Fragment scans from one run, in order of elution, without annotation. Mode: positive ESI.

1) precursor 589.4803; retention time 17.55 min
small (≤ 15 %): 107.086 111.117 119.086 137.132 161.132 163.148 173.132 192.943 237.221 243.210 309.241 317.248 336.260 587.469
large (> 15 %): 67.055 69.070 81.070 83.086 95.086 97.101 107.967 109.101 121.101 123.117 135.116 149.132 250.902 261.220 269.865 311.257 312.260 333.200 335.257 354.843 571.471 572.474

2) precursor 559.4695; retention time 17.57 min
small (≤ 15 %): 159.101 159.116 189.163 523.450
large (> 15 %): 81.070 83.086 95.086 97.101 109.101 111.117 121.101 123.117 129.054 135.116 137.132 143.070 147.116 149.132 151.147 157.085 161.132 163.148 175.148 177.163 191.178 203.179 205.194 206.198 207.209 217.194 219.209 231.209 245.225 541.459 542.464 559.469

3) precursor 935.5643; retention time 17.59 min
small (≤ 15 %): 92.046 107.967 198.974 311.257 312.261 362.896 599.462 610.919 655.325 656.334 658.251 658.345 681.343 682.346 683.353 773.514 933.555
large (> 15 %): 657.344 935.565

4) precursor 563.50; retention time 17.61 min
small (≤ 15 %): 55.055 59.061 92.046 129.054 133.085 137.132 151.148 163.147 177.163 233.225 251.235 391.207 543.462 561.364
large (> 15 %): 57.070 67.055 69.070 71.086 81.070 83.086 85.101 89.060 95.086 97.101 107.966 109.101 111.117 121.101 123.117 135.116 149.132 239.236 259.143 311.257 473.340 563.500

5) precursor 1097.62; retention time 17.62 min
small (≤ 15 %): 817.382 818.383 819.395 820.396 843.395 844.399
large (> 15 %): 1095.603 1097.616

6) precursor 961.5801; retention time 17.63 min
small (≤ 15 %): 92.047 107.967 143.053 198.973 299.069 347.094 369.791 423.942 436.915 441.164 576.730 649.827 681.343 682.344 683.358 684.359 793.494 794.493 799.527 819.506 959.571
large (> 15 %): 961.581

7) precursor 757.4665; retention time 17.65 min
small (≤ 15 %): 92.046 196.006 563.502
large (> 15 %): 195.002 757.468

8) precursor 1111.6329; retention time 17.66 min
small (≤ 15 %): 107.967 773.516 774.524 831.400 833.409 834.413 857.409 858.409
large (> 15 %): 1111.634

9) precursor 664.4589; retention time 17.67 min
small (≤ 15 %): 73.029 121.065 130.086 131.070 134.089 147.080 175.096 191.106 209.116 211.132 221.137 259.205 278.218 321.241
large (> 15 %): 57.070 87.044 89.060 133.086 165.090 177.111 233.189 277.215

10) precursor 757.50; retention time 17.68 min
small (≤ 15 %): 563.501 564.504 585.488
large (> 15 %): 195.002

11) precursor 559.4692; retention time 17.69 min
small (≤ 15 %): 147.116 164.151 206.197 335.258 451.429
large (> 15 %): 81.070 83.086 95.086 109.101 111.117 121.101 123.117 129.054 135.117 137.132 143.070 149.132 151.148 157.085 159.116 161.132 163.148 175.147 177.163 189.163 191.179 203.178 205.194 207.210 217.195 219.210 231.210 245.225 541.459 542.463 559.468

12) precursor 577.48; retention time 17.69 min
small (≤ 15 %): 107.085 206.197 538.312
large (> 15 %): 69.070 73.029 81.070 83.086 95.086 97.101 109.101 111.117 121.101 123.117 129.054 135.116 137.132 143.070 149.132 151.148 157.085 159.116 161.132 163.148 175.147 177.163 189.163 191.179 203.179 205.194 207.210 217.194 219.210 231.210 245.225 537.308 541.458

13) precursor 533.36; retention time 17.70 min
small (≤ 15 %): 89.060 107.967 133.086 177.112 192.944 205.106 277.921 362.897 459.266 493.388 515.327 531.355
large (> 15 %): 533.364

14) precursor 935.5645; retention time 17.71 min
small (≤ 15 %): 92.039 107.967 198.974 311.258 519.284 599.462 655.328 658.345 681.343 682.351 683.356 773.509 933.551
large (> 15 %): 657.343 935.565

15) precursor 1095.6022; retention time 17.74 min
small (≤ 15 %): 91.039 163.060 261.221 311.257 312.260 335.256 336.261 771.501 817.380 818.383 819.391 843.395 844.396 933.549 934.554 1011.614
large (> 15 %): 1095.602

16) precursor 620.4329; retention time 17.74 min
small (≤ 15 %): 73.029 121.065 131.070 134.089 147.080 175.096 191.106 209.116 211.132 221.137 235.131 259.204 278.219 321.241 491.282 603.406
large (> 15 %): 57.070 87.044 89.060 133.086 165.090 177.111 233.189 277.215

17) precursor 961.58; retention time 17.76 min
small (≤ 15 %): 107.967 198.974 347.092 369.790 682.344 683.357 684.361 793.496 794.491 799.534 800.532
large (> 15 %): 681.344 959.565 961.580

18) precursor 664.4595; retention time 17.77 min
small (≤ 15 %): 73.029 90.063 121.065 131.070 134.089 147.080 165.090 175.096 191.106 209.116 211.132 221.137 235.132 259.205 278.218 321.240
large (> 15 %): 57.070 87.044 89.060 133.085 177.111 233.189 277.215

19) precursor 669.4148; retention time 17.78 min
small (≤ 15 %): 69.045 107.967 259.169 269.866 333.199 354.842
large (> 15 %): 669.415

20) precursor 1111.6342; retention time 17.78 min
small (≤ 15 %): 362.899 523.163 773.510 774.518 831.399 834.413 857.410 858.409 1109.622
large (> 15 %): 833.409 1111.633

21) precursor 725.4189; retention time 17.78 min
small (≤ 15 %): 649.404
large (> 15 %): 417.222 418.226 725.419

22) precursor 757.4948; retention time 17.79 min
small (≤ 15 %): 563.501 564.505
large (> 15 %): 195.002

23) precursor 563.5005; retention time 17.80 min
small (≤ 15 %): 55.055 133.086 177.163 206.198 473.341
large (> 15 %): 57.070 59.061 67.055 69.070 71.086 81.070 83.086 85.101 89.060 95.086 97.101 107.967 109.101 111.117 121.101 123.116 129.054 135.116 137.132 149.132 151.148 163.148 233.225 239.237 251.237 259.143 311.259 355.079 355.149 561.359 563.499

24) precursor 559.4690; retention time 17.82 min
large (> 15 %): 81.070 83.086 89.060 95.086 97.101 109.101 111.117 121.101 123.117 129.054 133.086 135.117 137.132 143.070 149.132 151.147 157.085 159.116 161.132 163.147 175.147 177.163 189.163 191.179 203.179 205.194 206.198 207.210 217.195 219.209 231.210 245.226 505.435 541.459 542.461 559.470

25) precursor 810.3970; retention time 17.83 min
small (≤ 15 %): 198.974 322.151 323.156 617.543 639.498 727.423
large (> 15 %): 195.002 417.222 418.226 725.420 726.423 747.402 748.403

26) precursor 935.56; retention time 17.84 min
small (≤ 15 %): 107.967 311.258 355.151 357.147 421.232 471.242 495.290 599.463 655.327 658.347 681.344 682.347 773.506 793.490 794.487 820.193 933.549
large (> 15 %): 657.345 935.565

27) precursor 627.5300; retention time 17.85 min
small (≤ 15 %): 70.066 351.299 369.310
large (> 15 %): 115.086 625.388

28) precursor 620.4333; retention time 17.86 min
small (≤ 15 %): 73.029 121.065 131.070 134.089 147.080 191.106 209.116 211.131 221.137 259.204 278.219 321.239 491.282 603.409
large (> 15 %): 57.070 87.044 89.060 133.085 165.090 177.111 233.189 277.215

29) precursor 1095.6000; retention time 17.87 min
small (≤ 15 %): 163.060 311.256 312.261 335.256 336.262 421.231 771.502 817.379 818.382 819.394 843.393 844.399 933.552 934.557 1011.618
large (> 15 %): 1095.602

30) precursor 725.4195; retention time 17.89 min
small (≤ 15 %): 327.212 421.231
large (> 15 %): 417.223 418.226 725.418

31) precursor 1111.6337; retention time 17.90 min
small (≤ 15 %): 107.967 421.229 773.508 833.410 834.412 857.409 858.417
large (> 15 %): 1111.634

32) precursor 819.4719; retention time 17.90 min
small (≤ 15 %): 321.142
large (> 15 %): 421.230 422.234

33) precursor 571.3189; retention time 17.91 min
small (≤ 15 %): 174.081 321.142
large (> 15 %): 173.078 421.230 422.234

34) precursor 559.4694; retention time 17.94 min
small (≤ 15 %): 97.101 107.085 147.116 159.116 175.148 179.179 206.197 421.228
large (> 15 %): 81.070 83.086 95.086 109.101 121.101 123.117 129.054 135.117 137.132 143.070 149.132 151.148 157.086 161.132 163.148 177.163 189.163 191.179 203.180 205.194 207.210 217.194 219.210 231.210 245.226 541.459 542.462 559.471

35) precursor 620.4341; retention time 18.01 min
small (≤ 15 %): 71.086 81.070 83.086 95.086 97.101 101.071 109.101 110.071 121.065 131.070 205.106 209.117 259.203 267.121 278.218 321.241 323.184 355.151 451.244 479.371
large (> 15 %): 57.071 73.029 87.044 89.060 107.967 133.086 165.090 177.112 233.189 277.215

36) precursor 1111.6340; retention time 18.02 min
small (≤ 15 %): 107.967 192.944 362.899 523.162 773.518 774.523 833.410 834.413 857.408 858.413 1109.616
large (> 15 %): 1111.634

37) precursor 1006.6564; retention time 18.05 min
small (≤ 15 %): 107.967 149.060 205.122 259.168 378.198 526.251 528.304 544.260 582.315 600.326 619.289 654.260 675.348 692.309 711.446 731.409 747.371
large (> 15 %): 219.173 321.131 377.193 415.174 416.177 469.184 471.236 487.194 488.199 525.248 527.298 543.256 563.227 581.309 599.317 635.246 636.253 653.255 691.307

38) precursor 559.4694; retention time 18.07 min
small (≤ 15 %): 111.117 139.075 206.197 335.257 451.426 523.447
large (> 15 %): 81.070 83.086 95.086 107.086 109.101 121.101 123.117 129.054 135.116 137.132 143.070 149.132 151.148 157.085 161.132 163.147 175.148 177.163 189.163 191.179 203.179 205.194 207.210 217.194 219.210 231.210 245.226 541.458 542.462 559.471

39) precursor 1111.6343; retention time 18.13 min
small (≤ 15 %): 92.039 107.967 192.944 362.899 523.164 773.516 774.520 779.465 833.410 834.415 857.409 858.411 959.564 1109.611
large (> 15 %): 1111.634

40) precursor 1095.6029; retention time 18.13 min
small (≤ 15 %): 311.256 312.261 335.258 336.261 572.476 655.322 771.492 817.380 818.382 819.396 843.394 844.397 933.546 934.555 1011.612 1012.618
large (> 15 %): 1095.603

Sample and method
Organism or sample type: Nostoc punctiforme
MS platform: Q Exactive
Preparation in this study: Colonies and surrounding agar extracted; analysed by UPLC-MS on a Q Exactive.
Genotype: pks2 knockout
Extract: agar surrounding colonies
Strain: ATCC 29133 (PCC 73102)
Study: Nostoc punctiforme ATCC 29133
Repository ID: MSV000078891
